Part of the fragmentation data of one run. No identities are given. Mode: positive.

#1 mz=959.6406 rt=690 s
mz: 117.089,200.118,649.419,707.451,765.494,959.640
Relative: 2,2,2,2,3,100

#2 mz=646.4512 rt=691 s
mz: 117.092,351.223,380.246,389.259,438.292,447.288,467.309,505.335,621.408,632.425,632.769
Relative: 57,50,55,51,65,55,50,69,59,72,100

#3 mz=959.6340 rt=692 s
mz: 203.126,957.158,959.638
Relative: 3,4,100

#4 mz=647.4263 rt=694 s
mz: 331.205,632.086,632.436,632.756,647.426
Relative: 6,15,13,9,100

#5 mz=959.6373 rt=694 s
mz: 475.289,959.642
Relative: 3,100

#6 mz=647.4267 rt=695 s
mz: 380.246,409.259,632.109,647.422
Relative: 8,8,7,100

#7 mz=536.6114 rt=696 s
mz: 280.262,281.295,282.279,299.308,336.801,354.820,533.336,536.613
Relative: 5,3,19,5,4,3,3,100

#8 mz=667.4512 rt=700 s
mz: 280.267,298.274,299.274,438.289,467.812,651.769,652.109,667.449
Relative: 3,4,3,2,3,4,2,100

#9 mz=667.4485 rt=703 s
mz: 117.091,298.275,438.282,496.330,651.433,651.767,652.102,667.451
Relative: 1,2,1,2,2,4,2,100

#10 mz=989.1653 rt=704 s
mz: 988.661,989.163,989.497
Relative: 81,100,4

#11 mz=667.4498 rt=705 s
mz: 175.132,280.261,311.289,380.248,389.243,447.317,467.303,505.330,563.377,649.412,651.435,651.766,652.100,652.446,667.450
Relative: 1,2,1,1,1,1,1,1,1,1,2,2,1,1,100

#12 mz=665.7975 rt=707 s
mz: 280.262,298.276,380.244,389.247,438.288,563.380,651.762,662.463
Relative: 57,100,33,35,48,47,43,49

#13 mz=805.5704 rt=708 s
mz: 148.997,167.007,465.237,527.352,657.582,658.589,679.566,680.573,681.581,683.592,697.573,802.545,803.554,805.574
Relative: 63,7,10,4,28,10,47,27,7,9,5,7,7,100

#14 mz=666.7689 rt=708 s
mz: 117.089,280.266,299.279,389.251,438.784,467.307,495.273,496.277,563.368,651.767,666.766
Relative: 6,8,8,9,6,9,7,7,6,7,100

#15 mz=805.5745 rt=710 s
mz: 148.997,167.006,465.237,657.583,658.542,658.584,679.566,680.569,681.568,683.610,802.547,805.573
Relative: 82,5,14,13,6,13,76,27,5,9,5,100

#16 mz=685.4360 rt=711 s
mz: 683.436,685.436
Relative: 1,100

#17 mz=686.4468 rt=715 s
mz: 481.316,670.785,671.111,671.457,686.449
Relative: 3,5,4,4,100

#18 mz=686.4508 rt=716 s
mz: 510.326,539.343,670.767,671.125,671.455,683.439,686.450
Relative: 3,3,3,5,3,3,100

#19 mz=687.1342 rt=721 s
mz: 467.306,496.328,670.778,685.436,687.135
Relative: 2,1,1,10,100

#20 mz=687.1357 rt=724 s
mz: 313.205,351.223,496.333,554.368,671.114,685.360,685.438,687.134
Relative: 1,1,2,2,1,1,12,100

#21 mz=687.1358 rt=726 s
mz: 380.245,394.683,409.267,621.413,685.434,687.136
Relative: 1,1,1,1,10,100

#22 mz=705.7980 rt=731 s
mz: 687.143,690.119,690.801,705.798
Relative: 8,5,4,100

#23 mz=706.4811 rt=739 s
mz: 705.464,705.796,706.144,706.480,706.689,706.818
Relative: 24,27,88,100,3,64

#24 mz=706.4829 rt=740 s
mz: 690.452,706.483
Relative: 2,100

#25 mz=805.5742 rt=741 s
mz: 148.998,167.008,465.234,657.584,658.581,659.589,679.563,680.567,681.563,683.609,697.570,802.526,802.878,803.222,803.563,803.891,805.573
Relative: 90,9,13,18,12,4,61,37,6,4,4,5,4,9,9,5,100

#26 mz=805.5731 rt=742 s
mz: 121.101,148.998,167.005,465.237,466.250,657.581,658.589,659.579,679.563,680.567,681.568,697.587,801.532,802.882,803.223,803.548,805.572
Relative: 5,77,7,12,5,26,12,7,65,26,5,6,5,8,8,5,100

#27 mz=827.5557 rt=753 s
mz: 148.997,170.978,465.238,487.217,488.227,683.606,705.588,706.498,706.582,825.562,827.554
Relative: 9,4,6,8,5,4,10,3,8,3,100

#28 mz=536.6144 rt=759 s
mz: 282.281,536.612
Relative: 5,100

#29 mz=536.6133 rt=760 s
mz: 535.254,535.321,536.327,536.615
Relative: 2,19,4,100

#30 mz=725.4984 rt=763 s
mz: 148.998,443.244,467.256,554.868,574.494,575.509,576.501,596.468,597.485,598.480,601.512,685.410,685.448,705.799,722.486,723.490,725.495
Relative: 48,3,3,3,4,11,4,4,32,5,4,3,7,4,7,35,100

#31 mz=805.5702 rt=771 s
mz: 148.997,149.998,167.009,465.239,466.253,527.333,528.352,657.535,657.590,658.585,679.563,680.568,681.569,802.540,805.571
Relative: 100,5,15,11,4,4,4,5,20,14,58,24,8,10,97

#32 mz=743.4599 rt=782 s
mz: 148.998,184.073,301.206,325.212,443.252,465.236,467.267,487.222,489.238,599.507,617.450,621.475,741.438,743.458
Relative: 14,20,12,5,4,17,6,7,6,14,4,14,5,100

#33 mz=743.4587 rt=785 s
mz: 148.997,170.980,184.073,185.074,301.209,443.253,465.242,467.245,487.219,488.233,489.238,595.481,599.501,600.516,617.452,618.453,619.469,621.482,622.495,741.436,743.461
Relative: 28,7,55,4,9,5,18,5,8,3,6,4,11,4,14,6,5,12,5,7,100

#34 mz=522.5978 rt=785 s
mz: 184.072,520.577,522.598
Relative: 7,12,100

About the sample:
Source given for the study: food metagenome
MS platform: maXis
This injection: method: C18 reverse phase, positive ESI, maXis Impact HD; material: food; extract: ethanol-water
Data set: GFOP - Food - Plate1-26;28
MassIVE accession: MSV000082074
